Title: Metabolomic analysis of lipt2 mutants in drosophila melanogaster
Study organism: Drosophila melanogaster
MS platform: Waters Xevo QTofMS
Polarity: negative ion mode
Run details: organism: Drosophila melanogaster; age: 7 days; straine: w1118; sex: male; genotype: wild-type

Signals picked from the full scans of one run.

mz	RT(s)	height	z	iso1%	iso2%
91.006	820	6.1e0	-	-	-
135.041	820	5.4e0	-	-	-
96.964	820	5.1e0	-	-	-
238.156	820	3.0e0	-	-	-
144.978	821	1.3e1	-	-	-
200.097	821	1.1e1	-	-	-
94.924	821	9.1e0	-	-	-
184.064	822	8.1e0	-	-	-
206.079	822	5.3e0	-	-	-
170.082	822	6.1e0	-	-	-
202.102	823	1.2e1	-	-	-
255.080	823	3.0e0	-	-	-
59.483	823	2.0e0	-	-	-
100.933	824	2.2e1	-	-	-
144.970	824	1.0e1	-	-	-
165.050	824	2.0e0	-	-	-
217.046	824	3.0e1	-	-	-
108.904	824	1.9e1	-	-	-
142.018	825	2.7e1	-	-	-
60.016	825	9.1e0	-	-	-
132.947	826	2.8e1	-	-	-
219.048	826	1.2e1	-	-	-
163.073	826	9.1e0	-	-	-
87.010	826	7.1e0	-	-	-
103.038	826	5.1e0	-	-	-
102.957	827	1.8e1	-	-	-
91.000	827	4.1e0	-	-	-
191.101	827	1.0e1	-	-	-
221.079	827	2.0e0	-	-	-
201.108	828	4.1e0	-	-	-
105.018	828	4.1e0	-	-	-
98.941	828	3.0e0	-	-	-
104.954	829	6.1e0	-	-	-
112.895	829	5.1e0	-	-	-
218.137	829	3.0e0	-	-	-
116.972	829	2.0e1	-	-	-
87.042	829	1.1e1	-	-	-
155.070	830	9.1e0	-	-	-
109.043	834	5.1e0	-	-	-
179.009	834	2.0e0	-	-	-
157.997	834	2.1e1	-	-	-
101.941	834	4.1e0	-	-	-
87.013	835	8.1e0	-	-	-
223.023	836	9.1e0	-	-	-
118.968	836	7.4e0	-	-	-
143.977	836	7.1e0	-	-	-
142.021	837	2.2e1	-	-	-
144.979	837	9.8e0	-	-	-
162.835	837	4.1e0	-	-	-
73.027	837	3.0e0	-	-	-
143.033	838	8.1e0	-	-	-
120.930	838	9.1e0	-	-	-
128.003	838	5.1e0	-	-	-
160.939	838	3.0e0	-	-	-
91.004	839	6.5e0	-	-	-
175.104	839	3.0e0	-	-	-
111.033	839	2.0e0	-	-	-
202.094	841	2.0e1	-	-	-
197.809	841	9.1e0	-	-	-
119.035	841	2.8e1	-	-	-
108.900	841	1.3e1	-	-	-
74.947	841	6.5e0	-	-	-
137.037	841	5.1e0	-	-	-
163.076	842	8.1e0	-	-	-
204.089	842	7.1e0	-	-	-
101.024	843	7.6e0	-	-	-
112.895	843	6.1e0	-	-	-
118.931	843	2.3e1	-	-	-
184.065	843	1.0e1	-	-	-
134.945	843	9.1e0	-	-	-
94.926	843	8.9e0	-	-	-
218.044	843	3.0e0	-	-	-
143.982	844	8.1e0	-	-	-
260.149	844	6.1e0	-	-	-
105.022	844	3.0e0	-	-	-
224.980	844	3.0e0	-	-	-
157.995	845	1.8e1	-	-	-
143.030	845	1.3e1	-	-	-
168.988	845	8.1e0	-	-	-
104.956	845	6.1e0	-	-	-
80.974	845	3.0e0	-	-	-
83.024	845	3.0e0	-	-	-
310.164	845	1.3e1	-	-	-
144.975	845	1.1e1	-	-	-
125.045	845	5.1e0	-	-	-
219.047	846	2.5e1	-	-	-
273.181	846	6.2e0	-	-	-
131.944	846	6.1e0	-	-	-
277.137	847	1.6e1	-	-	-
201.112	848	1.7e1	-	-	-
96.965	848	7.1e0	-	-	-
279.130	848	5.0e0	-	-	-
90.028	848	3.0e0	-	-	-
118.934	848	1.5e1	-	-	-
87.010	848	1.0e1	-	-	-
111.078	848	5.9e0	-	-	-
159.992	848	3.0e0	-	-	-
96.923	848	3.0e0	-	-	-
383.295	849	1.5e1	-	-	-
74.941	849	1.3e1	-	-	-
182.991	850	2.3e1	-	-	-
384.287	850	6.1e0	-	-	-
101.936	850	5.1e0	-	-	-
111.020	850	2.0e0	-	-	-
393.197	850	2.0e0	-	-	-
60.018	850	9.1e0	-	-	-
157.087	851	1.1e1	-	-	-
282.131	851	1.1e1	-	-	-
99.049	851	8.1e0	-	-	-
103.035	851	4.1e0	-	-	-
228.154	852	1.1e1	-	-	-
129.093	852	1.6e1	-	-	-
87.045	852	1.5e1	-	-	-
144.972	852	1.0e1	-	-	-
105.022	853	6.1e0	-	-	-
391.175	853	4.1e0	-	-	-
117.021	854	9.1e0	-	-	-
180.857	854	6.1e0	-	-	-
325.168	854	4.1e0	-	-	-
309.157	855	1.0e1	-	-	-
91.006	855	7.1e0	-	-	-
432.186	855	5.1e0	-	-	-
333.184	855	3.5e0	-	-	-
129.022	855	1.0e1	-	-	-
153.059	855	7.1e0	-	-	-
121.037	855	5.1e0	-	-	-
202.096	856	2.8e1	-	-	-
212.982	856	1.3e1	-	-	-
142.025	856	1.1e1	-	-	-
133.009	856	1.0e1	-	-	-
292.156	856	7.3e0	-	-	-
272.189	858	2.9e1	-	-	-
155.070	858	1.5e1	-	-	-
332.168	858	1.0e1	-	-	-
314.186	858	8.9e0	-	-	-
317.082	859	2.0e1	-	-	-
173.117	859	1.8e1	-	-	-
87.008	859	1.1e1	-	-	-
204.102	859	1.1e1	-	-	-
94.927	859	1.0e1	-	-	-
132.869	860	5.1e0	-	-	-
102.955	861	1.1e1	-	-	-
117.016	861	8.1e0	-	-	-
110.903	861	8.1e0	-	-	-
99.010	861	6.5e0	-	-	-
171.066	862	7.7e0	-	-	-
351.189	862	1.0e1	-	-	-
170.082	862	9.1e0	-	-	-
99.044	862	4.1e0	-	-	-
96.967	863	1.3e1	-	-	-
143.033	864	1.5e1	-	-	-
125.047	864	5.1e0	-	-	-
61.988	864	4.1e0	-	-	-
142.020	865	1.4e1	-	-	-
116.972	866	7.1e0	-	-	-
347.248	866	7.4e0	-	-	-
101.021	867	9.1e0	-	-	-
298.166	868	2.9e1	-	-	-
387.244	868	1.8e1	-	-	-
133.013	868	1.7e1	-	-	-
157.998	868	8.1e0	-	-	-
115.000	868	8.1e0	-	-	-
98.941	868	6.1e0	-	-	-
101.933	868	6.1e0	-	-	-
87.010	868	4.7e0	-	-	-
202.092	869	3.0e1	-	-	-
112.039	869	4.9e0	-	-	-
218.053	869	6.7e0	-	-	-
280.135	870	1.1e1	-	-	-
368.232	870	1.1e1	-	-	-
240.158	870	9.8e0	-	-	-
271.202	870	6.6e0	-	-	-
291.123	871	2.5e1	-	-	-
131.947	871	7.1e0	-	-	-
60.022	871	4.3e0	-	-	-
155.074	871	8.1e0	-	-	-
213.145	872	1.4e1	-	-	-
212.979	872	8.3e0	-	-	-
116.977	872	4.1e0	-	-	-
156.103	873	2.8e1	-	-	-
585.273	873	2.6e1	-	-	-
296.192	873	1.2e1	-	-	-
195.812	874	7.1e0	-	-	-
413.068	875	1.6e1	-	-	-
201.102	875	1.5e1	-	-	-
108.904	875	9.1e0	-	-	-
243.166	876	2.2e1	-	-	-
363.194	876	1.2e1	-	-	-
197.810	876	7.1e0	-	-	-
74.941	876	2.2e1	-	-	-
474.862	876	1.4e1	-	-	-
92.927	876	1.0e1	-	-	-
60.017	876	5.1e0	-	-	-
204.095	877	8.9e0	-	-	-
218.964	877	6.1e0	-	-	-
133.015	878	1.3e1	-	-	-
352.033	878	1.3e1	-	-	-
312.216	878	1.2e1	-	-	-
184.063	878	7.9e0	-	-	-
536.298	878	6.1e0	-	-	-
